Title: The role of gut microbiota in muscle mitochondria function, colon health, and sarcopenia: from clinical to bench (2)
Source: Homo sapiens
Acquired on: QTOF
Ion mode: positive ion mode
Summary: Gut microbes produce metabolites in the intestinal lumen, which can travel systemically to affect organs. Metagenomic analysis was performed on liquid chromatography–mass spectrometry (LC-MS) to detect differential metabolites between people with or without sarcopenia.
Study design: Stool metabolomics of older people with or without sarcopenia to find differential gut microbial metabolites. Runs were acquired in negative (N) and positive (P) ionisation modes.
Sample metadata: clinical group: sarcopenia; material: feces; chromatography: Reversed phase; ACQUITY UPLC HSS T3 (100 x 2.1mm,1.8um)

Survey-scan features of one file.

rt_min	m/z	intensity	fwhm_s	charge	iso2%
6.57	346.3	3.2e2	4	-	-
6.57	420.2	2.1e3	4	1	-
6.58	572.3	3.1e2	3	-	-
6.61	448.2	3.1e2	3	-	-
6.63	211.2	5.0e2	4	-	-
6.63	81.1	4.0e2	4	-	-
6.64	559.2	4.5e2	2	-	-
6.64	193.2	4.4e2	2	-	-
6.64	95.1	4.3e2	11	-	-
6.64	158.0	2.8e2	4	-	-
6.65	175.1	3.3e2	2	-	-
6.65	319.3	3.1e2	7	-	-
6.67	328.3	8.2e2	16	-	-
6.67	353.2	2.8e2	5	-	-
6.67	254.2	7.8e2	3	-	-
6.67	275.3	4.5e2	23	-	-
6.67	241.1	2.8e2	4	-	-
6.67	265.2	2.5e2	5	-	-
6.68	272.3	1.3e3	4	-	-
6.68	158.2	7.9e2	3	-	-
6.68	504.2	6.7e2	24	-	-
6.68	316.3	4.1e2	9	-	-
6.68	519.2	2.8e2	4	-	-
6.70	555.3	1.7e3	4	1	-
6.70	241.0	3.2e2	16	-	-
6.74	187.1	2.6e2	6	-	-
6.76	476.1	5.3e2	3	-	-
6.76	480.2	3.1e2	2	-	-
6.77	339.0	4.9e2	55	-	-
6.78	479.3	3.3e2	5	-	-
6.80	163.1	5.3e2	32	-	-
6.81	351.2	6.4e2	15	-	-
6.82	265.2	3.4e2	10	-	-
6.82	335.2	5.0e2	19	-	-
6.82	95.1	2.4e2	4	-	-
6.83	101.9	1.2e3	83	-	-
6.83	346.3	7.4e2	13	-	-
6.83	309.2	5.1e2	21	-	-
6.84	333.2	7.5e2	12	-	-
6.85	185.1	2.0e3	24	-	-
6.85	295.2	6.7e2	26	-	-
6.85	349.2	4.6e2	3	-	-
6.85	263.2	3.7e2	4	-	-
6.86	130.2	3.7e2	14	-	-
6.87	307.2	2.9e2	5	-	-
6.87	291.2	1.3e3	3	-	-
6.87	699.3	1.1e3	4	-	-
6.87	275.3	4.1e2	3	-	-
6.87	158.0	2.8e2	7	-	-
6.88	223.2	3.9e2	27	-	-
6.89	373.3	7.8e2	3	-	-
6.89	601.3	3.7e2	2	-	-
6.90	426.3	1.7e3	3	1	-
6.90	817.6	1.3e3	2	1	-
6.90	355.3	5.4e2	3	-	-
6.92	277.2	3.5e2	3	-	-
6.92	529.9	3.5e2	18	-	-
6.92	405.3	6.1e2	3	-	-
6.92	591.3	3.0e2	5	-	-
6.92	81.0	2.6e2	4	-	-
6.93	655.3	7.5e2	3	-	-
6.93	593.3	3.4e2	7	-	-
6.93	291.2	3.2e2	9	-	-
6.93	491.3	2.5e2	5	-	-
6.96	293.2	7.1e2	23	-	-
6.96	295.2	6.5e2	4	-	-
6.96	335.2	5.1e2	5	-	-
6.96	311.2	4.6e2	22	-	-
6.96	89.1	2.6e2	4	-	-
6.97	298.3	7.0e2	2	-	-
6.97	253.2	4.2e2	11	-	-
6.98	158.0	3.3e2	7	-	-
7.02	615.3	3.5e2	5	-	-
7.02	579.3	1.3e3	5	1	-
7.03	642.3	4.1e2	4	-	-
7.07	298.3	3.7e2	3	-	-
7.08	357.3	5.9e2	2	-	-
7.10	553.2	6.4e2	2	-	-
7.11	531.2	8.2e2	3	-	-
7.11	187.1	2.4e2	3	-	-
7.14	596.4	6.7e2	5	-	-
7.14	617.3	3.0e2	5	-	-
7.16	595.3	2.0e3	4	-	-
7.21	298.3	4.8e2	8	-	-
7.22	391.3	7.6e2	3	-	-
7.22	413.3	5.1e2	2	-	-
7.23	501.2	6.6e2	26	-	-
7.23	424.2	4.1e2	2	-	-
7.23	83.0	3.0e2	4	-	-
7.24	289.3	2.9e2	4	-	-
7.25	529.9	3.1e2	6	-	-
7.26	163.1	3.7e2	18	-	-
7.26	555.3	3.5e2	10	-	-
7.29	335.2	4.0e2	5	-	-
7.29	108.0	3.5e2	18	-	-
7.30	159.0	3.9e2	15	-	-
7.30	241.0	2.9e2	11	-	-
7.31	470.1	1.6e3	3	-	-
7.31	311.2	2.7e2	7	-	-
7.31	495.2	9.1e2	3	-	-
